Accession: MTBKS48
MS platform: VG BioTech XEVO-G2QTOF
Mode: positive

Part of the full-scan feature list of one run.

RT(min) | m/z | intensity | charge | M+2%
4.20 | 201.054 | 7.2e2 | - | -
4.20 | 201.057 | 3.9e2 | - | -
4.20 | 512.206 | 6.3e2 | - | -
4.21 | 182.983 | 4.9e2 | - | -
4.21 | 350.006 | 4.2e2 | - | -
4.21 | 356.122 | 8.4e2 | - | -
4.21 | 489.140 | 4.4e2 | - | -
4.22 | 229.977 | 5.0e2 | - | -
4.22 | 513.118 | 5.9e2 | - | -
4.22 | 392.051 | 5.0e2 | - | -
4.22 | 193.050 | 8.6e2 | - | -
4.22 | 342.084 | 6.8e2 | - | -
4.22 | 226.084 | 4.5e2 | - | -
4.22 | 192.044 | 6.4e2 | - | -
4.22 | 1076.152 | 4.7e2 | - | -
4.23 | 193.126 | 7.0e2 | - | -
4.23 | 1415.258 | 4.9e2 | - | -
4.23 | 413.020 | 3.9e2 | - | -
4.23 | 527.181 | 4.3e2 | - | -
4.23 | 735.082 | 8.2e2 | - | -
4.23 | 369.099 | 6.7e2 | - | -
4.23 | 226.080 | 5.9e2 | - | -
4.23 | 649.111 | 5.5e2 | - | -
4.23 | 436.174 | 3.9e2 | - | -
4.23 | 275.055 | 4.5e2 | - | -
4.24 | 527.103 | 6.6e2 | - | -
4.24 | 735.098 | 7.2e2 | - | -
4.24 | 350.011 | 4.4e2 | - | -
4.24 | 1075.170 | 1.2e3 | 1 | 27
4.24 | 163.039 | 1.1e3 | - | -
4.24 | 339.073 | 7.4e2 | - | -
4.24 | 503.118 | 5.3e2 | - | -
4.24 | 206.057 | 5.1e2 | - | -
4.24 | 547.148 | 4.9e2 | 1 | -
4.24 | 465.214 | 4.3e2 | - | -
4.24 | 209.046 | 7.3e2 | - | -
4.24 | 148.051 | 7.0e2 | - | -
4.24 | 192.040 | 5.7e2 | - | -
4.24 | 680.145 | 4.8e2 | - | -
4.24 | 633.096 | 3.9e2 | - | -
4.24 | 369.092 | 7.9e2 | - | -
4.25 | 194.057 | 5.7e2 | - | -
4.25 | 226.074 | 3.8e2 | - | -
4.25 | 679.152 | 1.1e3 | - | -
4.25 | 633.107 | 8.8e2 | - | -
4.25 | 527.099 | 5.9e2 | - | -
4.25 | 160.073 | 3.9e2 | - | -
4.25 | 465.210 | 4.8e2 | - | -
4.25 | 401.132 | 4.1e2 | - | -
4.25 | 231.066 | 9.5e2 | - | -
4.25 | 679.136 | 7.8e2 | - | -
4.25 | 518.140 | 7.2e2 | - | -
4.25 | 219.099 | 4.7e2 | - | -
4.25 | 332.119 | 4.3e2 | - | -
4.26 | 391.066 | 1.0e3 | - | -
4.26 | 459.114 | 3.9e2 | - | -
4.26 | 355.121 | 6.5e2 | - | -
4.26 | 436.181 | 1.1e3 | - | -
4.26 | 339.069 | 8.5e2 | - | -
4.26 | 814.148 | 7.2e2 | - | -
4.26 | 815.153 | 6.7e2 | - | -
4.26 | 275.055 | 6.7e2 | - | -
4.26 | 384.119 | 5.2e2 | - | -
4.26 | 1184.299 | 4.6e2 | - | -
4.26 | 649.143 | 6.2e2 | - | -
4.26 | 325.105 | 5.7e2 | - | -
4.26 | 177.055 | 5.4e2 | - | -
4.26 | 275.059 | 7.4e2 | - | -
4.26 | 545.129 | 7.2e2 | - | -
4.26 | 209.043 | 6.9e2 | - | -
4.26 | 392.036 | 5.3e2 | - | -
4.26 | 473.075 | 4.2e2 | - | -
4.26 | 350.009 | 3.9e2 | - | -
4.26 | 573.269 | 1.1e3 | - | -
4.26 | 514.099 | 6.0e2 | - | -
4.26 | 194.055 | 4.8e2 | - | -
4.26 | 473.067 | 4.6e2 | - | -
4.27 | 815.162 | 6.1e2 | - | -
4.27 | 458.107 | 5.9e2 | - | -
4.27 | 219.102 | 4.3e2 | - | -
4.27 | 814.167 | 5.6e2 | - | -
4.27 | 369.091 | 4.8e2 | - | -
4.27 | 193.053 | 4.3e2 | - | -
4.27 | 180.075 | 7.1e2 | - | -
4.27 | 350.004 | 4.4e2 | - | -
4.27 | 442.141 | 5.7e2 | - | -
4.27 | 465.224 | 5.3e2 | - | -
4.27 | 392.046 | 4.7e2 | - | -
4.27 | 1183.300 | 8.0e2 | - | -
4.27 | 469.176 | 6.5e2 | - | -
4.28 | 127.040 | 5.8e2 | - | -
4.28 | 513.091 | 1.1e3 | - | -
4.28 | 1182.330 | 6.2e2 | - | -
4.28 | 574.279 | 5.1e2 | - | -
4.28 | 180.069 | 3.9e2 | - | -
4.28 | 472.076 | 3.8e2 | - | -
4.28 | 154.990 | 4.0e2 | - | -
4.29 | 391.062 | 5.6e2 | - | -
4.29 | 335.159 | 9.5e2 | 1 | -
4.29 | 469.183 | 7.6e2 | 1 | -
4.29 | 207.140 | 5.7e2 | - | -
4.29 | 339.078 | 6.2e2 | - | -
4.29 | 380.105 | 3.9e2 | - | -
4.29 | 231.063 | 4.6e2 | - | -
4.30 | 514.107 | 4.7e2 | - | -
4.30 | 193.050 | 4.4e2 | - | -
4.30 | 679.160 | 4.2e2 | - | -
4.30 | 366.175 | 5.1e2 | - | -
4.30 | 391.068 | 4.6e2 | - | -
4.30 | 518.136 | 4.0e2 | - | -
4.30 | 212.090 | 8.3e2 | - | -
4.30 | 436.189 | 4.2e2 | - | -
4.30 | 197.118 | 6.0e2 | - | -
4.31 | 339.072 | 1.0e3 | - | -
4.31 | 649.132 | 7.7e2 | - | -
4.31 | 207.136 | 4.2e2 | - | -
4.31 | 182.985 | 3.9e2 | - | -
4.31 | 734.087 | 3.9e2 | - | -
4.31 | 341.086 | 8.9e2 | - | -
4.31 | 130.964 | 4.6e2 | - | -
4.31 | 735.087 | 4.7e2 | - | -
4.31 | 212.094 | 8.3e2 | - | -
4.31 | 735.078 | 3.9e2 | - | -
4.32 | 435.032 | 5.9e2 | - | -
4.32 | 395.007 | 4.4e2 | - | -
4.32 | 182.989 | 4.4e2 | - | -
4.32 | 325.055 | 7.4e2 | - | -
4.32 | 186.954 | 5.2e2 | - | -
4.32 | 335.163 | 4.8e2 | - | -
4.32 | 457.105 | 4.3e2 | - | -
4.32 | 435.025 | 8.7e2 | - | -
4.32 | 358.114 | 7.2e2 | 1 | -
4.32 | 436.032 | 5.1e2 | - | -
4.33 | 355.116 | 6.5e2 | - | -
4.33 | 573.273 | 5.5e2 | 1 | -
4.33 | 383.107 | 6.5e2 | - | -
4.34 | 331.122 | 6.6e2 | - | -
4.34 | 435.029 | 5.1e2 | - | -
4.34 | 176.046 | 5.1e2 | - | -
4.34 | 369.116 | 4.7e2 | - | -
4.34 | 339.070 | 5.9e2 | - | -
4.34 | 207.138 | 4.2e2 | - | -
4.34 | 513.115 | 7.0e2 | - | -
4.35 | 287.057 | 5.1e2 | - | -
4.35 | 340.075 | 1.0e3 | - | -
4.35 | 130.967 | 4.5e2 | - | -
4.35 | 231.061 | 3.9e2 | - | -
4.35 | 209.153 | 4.7e2 | - | -
4.36 | 177.054 | 3.9e2 | - | -
4.36 | 339.067 | 4.8e2 | - | -
4.36 | 182.985 | 4.3e2 | - | -
4.36 | 338.116 | 4.1e2 | - | -
4.36 | 341.085 | 4.1e2 | - | -
4.36 | 325.105 | 5.0e2 | - | -
4.37 | 341.140 | 6.2e2 | - | -
4.37 | 331.120 | 5.0e2 | 1 | -
4.37 | 128.951 | 5.3e2 | - | -
4.38 | 165.103 | 7.3e2 | - | -
4.38 | 175.075 | 4.0e2 | - | -
4.38 | 355.115 | 8.8e2 | - | -
4.38 | 186.957 | 7.9e2 | - | -
4.38 | 340.074 | 4.1e2 | - | -
4.38 | 401.157 | 7.3e2 | 1 | -
4.38 | 178.037 | 5.0e2 | - | -
4.38 | 341.143 | 4.9e2 | - | -
4.39 | 167.070 | 3.8e2 | - | -
4.39 | 114.037 | 4.4e2 | - | -
4.39 | 154.989 | 4.0e2 | - | -
4.39 | 331.124 | 4.7e2 | - | -
4.40 | 648.114 | 4.7e2 | - | -
4.40 | 355.127 | 4.6e2 | - | -
4.40 | 325.110 | 4.5e2 | - | -
4.40 | 208.069 | 5.2e2 | - | -
4.40 | 169.980 | 5.1e2 | - | -
4.41 | 191.036 | 5.6e2 | 1 | -
4.41 | 110.020 | 5.0e2 | - | -
4.41 | 331.131 | 4.1e2 | - | -
4.42 | 182.984 | 4.0e2 | - | -
4.42 | 186.956 | 8.1e2 | - | -
4.43 | 169.977 | 6.3e2 | - | -
4.43 | 209.152 | 6.2e2 | - | -
4.43 | 317.057 | 5.4e2 | - | -
4.43 | 130.967 | 4.6e2 | - | -
4.43 | 127.039 | 4.4e2 | - | -
4.44 | 209.156 | 9.0e2 | - | -
4.44 | 647.140 | 8.6e2 | - | -
4.44 | 169.979 | 6.0e2 | - | -
4.44 | 191.033 | 4.7e2 | - | -
4.45 | 164.071 | 7.3e2 | - | -
4.45 | 335.061 | 9.8e2 | - | -
4.45 | 335.163 | 6.2e2 | 1 | -
4.46 | 335.156 | 5.6e2 | - | -
4.46 | 127.038 | 5.1e2 | - | -
4.47 | 317.050 | 4.2e2 | - | -
4.47 | 648.128 | 5.9e2 | - | -
4.47 | 191.037 | 4.8e2 | - | -
4.47 | 127.040 | 5.9e2 | - | -
4.48 | 494.241 | 4.6e2 | - | -
4.48 | 111.019 | 3.8e2 | - | -
4.48 | 169.976 | 5.4e2 | - | -
4.48 | 231.053 | 4.5e2 | - | -
4.48 | 186.953 | 4.8e2 | - | -
4.49 | 337.131 | 5.4e2 | - | -
4.49 | 512.200 | 5.4e2 | - | -
4.49 | 339.111 | 4.4e2 | - | -
4.49 | 747.342 | 7.2e2 | - | -
4.49 | 647.134 | 1.1e3 | - | -
4.50 | 355.113 | 4.7e2 | - | -
4.50 | 154.992 | 4.2e2 | - | -
4.50 | 748.327 | 1.1e3 | - | -
4.50 | 182.984 | 4.9e2 | - | -
4.51 | 748.320 | 1.1e3 | 1 | -
4.51 | 207.141 | 4.7e2 | - | -
4.51 | 127.042 | 4.6e2 | - | -
4.51 | 154.990 | 4.6e2 | - | -
4.51 | 209.154 | 9.2e2 | - | -
4.51 | 186.957 | 7.9e2 | - | -
4.51 | 517.173 | 4.7e2 | - | -
4.51 | 231.046 | 4.0e2 | - | -
4.52 | 169.979 | 6.1e2 | - | -
4.52 | 647.143 | 5.9e2 | - | -
4.53 | 209.156 | 5.1e2 | - | -
4.53 | 128.952 | 4.3e2 | - | -
4.54 | 325.106 | 4.2e2 | - | -
4.54 | 111.020 | 4.1e2 | - | -
4.54 | 487.155 | 3.8e2 | - | -
4.54 | 110.019 | 4.3e2 | - | -
4.54 | 241.074 | 5.6e2 | - | -
4.55 | 128.948 | 5.1e2 | - | -
4.56 | 123.044 | 1.0e3 | - | -
4.56 | 225.076 | 6.0e2 | - | -
4.56 | 647.133 | 5.0e2 | - | -
4.56 | 367.041 | 1.0e3 | - | -
4.57 | 137.060 | 8.6e2 | 1 | -
4.57 | 197.081 | 6.6e2 | - | -
4.57 | 351.070 | 4.2e2 | - | -
4.58 | 155.071 | 8.0e2 | - | -
4.58 | 149.024 | 5.2e2 | - | -
4.58 | 351.067 | 4.0e2 | - | -
4.58 | 487.122 | 6.2e2 | - | -
4.58 | 163.039 | 5.0e2 | - | -
4.58 | 176.110 | 1.1e3 | 1 | -
4.59 | 105.033 | 4.3e2 | - | -
4.59 | 237.112 | 1.1e3 | - | -
4.59 | 700.272 | 1.0e3 | - | -
4.59 | 823.335 | 5.5e2 | 1 | 25
4.60 | 176.111 | 8.9e2 | - | -
4.60 | 335.063 | 4.9e2 | - | -
4.60 | 823.347 | 6.5e2 | - | -
4.60 | 781.338 | 4.0e2 | - | -
4.60 | 186.957 | 7.4e2 | - | -
4.60 | 487.125 | 4.1e2 | - | -
4.61 | 191.144 | 1.1e3 | - | -
4.61 | 209.154 | 8.0e2 | - | -
4.61 | 231.050 | 4.8e2 | - | -
4.61 | 182.985 | 4.2e2 | - | -
4.61 | 127.039 | 6.1e2 | - | -
4.62 | 133.101 | 9.0e2 | - | -
4.62 | 149.045 | 7.4e2 | - | -
4.62 | 133.104 | 6.4e2 | - | -
4.62 | 154.991 | 4.4e2 | - | -
4.62 | 162.055 | 4.2e2 | - | -
4.63 | 111.020 | 4.2e2 | - | -
4.64 | 128.951 | 4.8e2 | - | -
4.65 | 154.991 | 4.0e2 | - | -
4.65 | 502.171 | 6.4e2 | - | -
4.65 | 593.189 | 4.5e2 | - | -
4.65 | 325.109 | 4.7e2 | - | -
4.66 | 369.120 | 7.2e2 | - | -
4.66 | 468.096 | 3.9e2 | - | -
4.66 | 577.184 | 8.9e2 | - | -
4.66 | 557.169 | 7.1e2 | - | -
4.66 | 421.106 | 4.2e2 | - | -
4.66 | 502.164 | 4.0e2 | - | -
4.67 | 577.180 | 1.1e3 | - | -
4.67 | 369.116 | 8.7e2 | - | -
4.67 | 148.075 | 7.3e2 | - | -
4.67 | 557.162 | 9.4e2 | 1 | -
4.67 | 421.110 | 4.4e2 | - | -
4.67 | 592.177 | 7.1e2 | 1 | -
4.67 | 208.067 | 5.9e2 | - | -
4.67 | 171.993 | 3.8e2 | - | -
4.68 | 207.139 | 6.9e2 | - | -
4.68 | 174.054 | 5.4e2 | - | -
4.68 | 130.969 | 4.6e2 | - | -
4.68 | 355.113 | 4.0e2 | - | -
4.68 | 592.188 | 4.9e2 | - | -
4.68 | 468.096 | 3.9e2 | - | -
4.71 | 467.101 | 5.7e2 | - | -
4.71 | 182.984 | 5.5e2 | - | -
4.71 | 576.190 | 5.1e2 | - | -
4.71 | 154.990 | 4.3e2 | - | -
4.72 | 146.059 | 6.8e2 | - | -
4.72 | 146.062 | 5.4e2 | - | -
4.73 | 576.182 | 6.6e2 | - | -
4.73 | 182.986 | 5.0e2 | - | -
4.74 | 169.978 | 6.3e2 | - | -
4.75 | 171.104 | 3.9e2 | - | -
4.75 | 186.956 | 1.2e3 | - | -
4.75 | 465.103 | 4.2e2 | - | -
4.75 | 287.053 | 4.1e2 | - | -
4.76 | 225.075 | 5.3e2 | - | -
4.76 | 647.129 | 4.2e2 | - | -
4.76 | 128.953 | 5.0e2 | - | -
4.77 | 182.081 | 1.1e3 | - | -
4.77 | 164.072 | 6.2e2 | - | -
4.78 | 647.120 | 4.6e2 | - | -
4.79 | 154.991 | 4.6e2 | - | -
4.79 | 207.139 | 4.2e2 | - | -
4.80 | 128.950 | 5.6e2 | - | -
4.80 | 209.154 | 5.8e2 | - | -
4.81 | 167.107 | 4.4e2 | - | -
4.82 | 182.985 | 4.8e2 | - | -
4.82 | 110.021 | 5.0e2 | - | -
4.83 | 111.020 | 4.4e2 | - | -
4.83 | 169.978 | 6.6e2 | - | -
4.83 | 207.138 | 5.4e2 | - | -
4.84 | 603.282 | 1.2e3 | - | -
4.84 | 133.101 | 6.9e2 | - | -
4.84 | 615.247 | 6.7e2 | - | -
4.84 | 154.990 | 3.9e2 | - | -
4.85 | 128.953 | 3.8e2 | - | -
4.86 | 604.292 | 6.6e2 | - | -
4.86 | 571.254 | 4.2e2 | 1 | -
4.86 | 369.117 | 5.4e2 | - | -
4.87 | 777.331 | 6.9e2 | 1 | -
4.87 | 111.021 | 4.6e2 | - | -
4.87 | 576.178 | 3.9e2 | - | -
4.88 | 604.284 | 1.0e3 | 1 | -
4.89 | 482.234 | 7.1e2 | - | -
4.89 | 575.177 | 1.1e3 | - | -
4.90 | 351.104 | 6.0e2 | - | -
4.90 | 335.063 | 5.0e2 | - | -
4.90 | 191.149 | 5.1e2 | - | -
4.91 | 128.951 | 5.7e2 | - | -
4.91 | 617.262 | 4.7e2 | - | -
4.91 | 794.327 | 4.6e2 | 1 | -
4.91 | 124.077 | 4.5e2 | - | -
4.91 | 352.108 | 4.4e2 | - | -
4.91 | 231.049 | 4.3e2 | - | -
4.91 | 665.276 | 5.8e2 | - | -
4.91 | 241.619 | 5.6e2 | - | -
4.91 | 370.123 | 9.7e2 | - | -
4.91 | 527.225 | 7.6e2 | 1 | -
4.91 | 794.346 | 8.3e2 | - | -
4.91 | 809.320 | 4.1e2 | - | -
4.92 | 111.021 | 3.9e2 | - | -
4.92 | 182.985 | 5.2e2 | - | -
4.92 | 154.991 | 4.2e2 | - | -
4.92 | 747.321 | 4.9e2 | 1 | -
4.93 | 747.336 | 4.4e2 | - | -
4.93 | 527.218 | 4.5e2 | - | -
4.93 | 202.126 | 6.1e2 | - | -
4.93 | 127.040 | 4.5e2 | - | -
4.93 | 317.052 | 4.3e2 | - | -
4.93 | 208.068 | 5.6e2 | - | -
4.94 | 335.060 | 4.7e2 | - | -
4.94 | 457.219 | 4.2e2 | - | -
4.94 | 747.309 | 5.6e2 | 1 | -
4.95 | 585.271 | 7.6e2 | 1 | -
4.95 | 575.180 | 6.7e2 | - | -
4.95 | 130.966 | 5.5e2 | - | -
4.95 | 207.139 | 4.7e2 | - | -
4.96 | 351.115 | 4.0e2 | - | -
4.97 | 369.126 | 4.1e2 | - | -
4.97 | 154.993 | 4.3e2 | - | -
4.98 | 186.954 | 4.7e2 | - | -
4.98 | 110.020 | 5.0e2 | - | -
4.98 | 209.152 | 6.0e2 | - | -
4.99 | 207.068 | 6.6e2 | - | -
4.99 | 275.055 | 5.8e2 | - | -
5.00 | 111.022 | 4.2e2 | - | -
5.00 | 439.195 | 7.9e2 | 1 | -
5.01 | 160.076 | 6.1e2 | - | -
5.01 | 275.059 | 6.0e2 | - | -
5.01 | 182.984 | 4.8e2 | - | -
5.01 | 111.020 | 4.9e2 | - | -
5.01 | 133.102 | 9.6e2 | - | -
5.01 | 192.147 | 5.7e2 | - | -
5.01 | 401.124 | 4.8e2 | - | -
5.01 | 275.055 | 4.7e2 | - | -
5.01 | 585.274 | 4.0e2 | - | -
5.02 | 457.209 | 6.5e2 | - | -
5.02 | 209.155 | 5.4e2 | - | -
5.03 | 174.056 | 8.0e2 | - | -
5.03 | 401.119 | 4.3e2 | - | -
5.03 | 495.167 | 4.3e2 | - | -
5.03 | 155.063 | 4.5e2 | - | -
5.04 | 401.128 | 4.1e2 | - | -
5.04 | 171.991 | 4.2e2 | - | -
5.05 | 737.328 | 5.1e2 | - | -
5.05 | 154.990 | 4.4e2 | - | -
5.05 | 110.020 | 4.4e2 | - | -
5.06 | 155.062 | 4.1e2 | - | -
5.06 | 191.139 | 5.1e2 | - | -
5.06 | 734.305 | 4.3e2 | - | -
5.06 | 575.177 | 5.3e2 | - | -
5.06 | 735.298 | 4.7e2 | - | -
5.06 | 193.050 | 9.4e2 | - | -
5.07 | 544.265 | 1.1e3 | - | -
